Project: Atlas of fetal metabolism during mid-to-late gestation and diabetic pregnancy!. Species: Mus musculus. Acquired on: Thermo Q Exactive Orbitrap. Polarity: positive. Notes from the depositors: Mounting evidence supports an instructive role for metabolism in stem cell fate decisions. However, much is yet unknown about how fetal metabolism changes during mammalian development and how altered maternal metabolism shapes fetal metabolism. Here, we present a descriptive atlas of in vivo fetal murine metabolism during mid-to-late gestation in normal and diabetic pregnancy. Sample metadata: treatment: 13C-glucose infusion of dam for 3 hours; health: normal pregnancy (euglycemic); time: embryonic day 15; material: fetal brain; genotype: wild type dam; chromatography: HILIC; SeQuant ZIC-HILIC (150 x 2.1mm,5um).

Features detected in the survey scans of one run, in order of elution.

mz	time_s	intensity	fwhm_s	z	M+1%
167.1540	11	1.9e4	30	-	-
212.0117	14	5.6e4	31	-	-
220.1772	31	5.3e3	58	-	-
200.9678	35	4.1e3	24	-	-
157.1697	38	4.9e4	65	1	10
220.1325	38	4.9e3	52	-	-
315.2521	38	4.9e3	45	-	-
240.1224	38	4.5e3	45	-	-
331.1726	42	4.5e3	24	-	-
212.1740	45	5.1e4	14	-	-
405.2216	49	7.0e3	48	-	-
76.0398	49	4.8e3	52	-	-
204.1593	49	4.3e3	48	-	-
232.1902	49	4.3e3	38	-	-
164.1279	49	4.1e3	21	-	-
224.0910	52	4.7e3	58	-	-
213.0160	52	4.6e3	41	-	-
233.9818	52	4.5e3	41	-	-
219.1951	52	4.2e3	31	-	-
244.2265	56	4.9e3	48	-	-
147.1125	56	4.5e3	38	-	-
255.2313	56	4.3e3	38	-	-
190.1164	56	4.1e3	31	-	-
161.1170	59	4.8e3	38	-	-
424.3617	59	4.4e3	65	-	-
165.0674	59	3.9e3	45	-	-
212.1790	62	5.1e4	41	-	-
212.1175	62	1.1e4	28	-	-
335.1568	62	6.6e3	65	-	-
218.1020	62	5.3e3	62	-	-
478.0272	62	4.3e3	38	-	-
175.1075	62	4.3e3	21	-	-
405.1984	66	1.2e4	69	-	-
240.1352	66	4.2e3	48	-	-
212.0630	69	7.2e4	21	1	8
212.1311	69	5.8e4	21	-	-
171.0882	69	1.2e4	41	-	-
118.0725	69	6.7e3	35	-	-
234.1708	69	5.6e3	58	-	-
627.1137	69	5.4e3	41	-	-
423.2476	69	5.1e3	58	-	-
468.3880	69	4.9e3	31	-	-
136.0755	69	4.6e3	58	-	-
201.1847	69	4.5e3	51	-	-
160.1078	69	4.2e3	58	-	-
212.0603	73	7.7e4	24	1	8
104.0593	73	9.2e3	38	-	-
391.9597	73	6.7e3	62	-	-
234.0377	73	5.6e3	35	-	-
380.1904	73	5.0e3	24	-	-
199.0963	73	4.5e3	38	-	-
315.1575	76	1.3e5	55	-	-
212.1360	76	2.0e4	58	-	-
243.1373	76	1.1e4	48	-	-
212.1272	79	9.2e4	14	-	-
212.1767	79	8.4e4	41	-	-
509.2786	83	2.5e5	30	-	-
400.2432	83	1.5e5	63	-	-
383.2165	83	6.6e4	72	-	-
126.0792	86	1.6e5	21	-	-
90.0659	89	2.3e5	15	-	-
389.2530	89	2.3e5	15	-	-
752.5556	89	2.2e5	15	-	-
762.5060	89	2.2e5	12	-	-
85.5072	89	2.1e5	12	-	-
716.5201	89	1.9e5	27	-	-
86.7273	89	1.9e5	18	-	-
858.5977	89	1.8e5	18	-	-
81.2816	89	1.8e5	12	-	-
89.9534	89	1.6e5	24	-	-
89.7294	89	1.6e5	15	-	-
90.1774	89	1.1e5	12	-	-
488.3574	92	2.4e5	21	-	-
726.5048	92	2.3e5	27	-	-
720.5516	92	2.2e5	27	-	-
732.3349	92	2.0e5	12	-	-
794.5665	92	1.9e5	27	-	-
81.6169	92	1.9e5	24	-	-
370.2772	92	1.9e5	12	-	-
452.3211	92	1.9e5	27	-	-
199.1690	92	1.8e5	27	-	-
818.6046	92	1.8e5	18	-	-
91.2861	92	1.7e5	26	-	-
570.4566	92	1.7e5	21	-	-
84.7315	92	1.7e5	24	-	-
84.0607	92	1.6e5	15	-	-
87.5107	92	1.5e5	27	-	-
441.7871	92	1.4e5	27	-	-
78.6149	92	1.3e5	18	-	-
72.0438	94	2.3e5	15	-	-
304.2476	94	2.2e5	29	-	-
293.1904	94	2.2e5	29	-	-
526.4305	94	2.2e5	30	-	-
299.2578	94	2.2e5	26	-	-
364.3414	94	2.1e5	24	-	-
306.2993	94	2.1e5	21	-	-
71.0850	94	2.1e5	18	-	-
561.3898	94	2.0e5	21	2	78
256.2183	94	2.0e5	24	-	-
563.3624	94	1.9e5	18	-	-
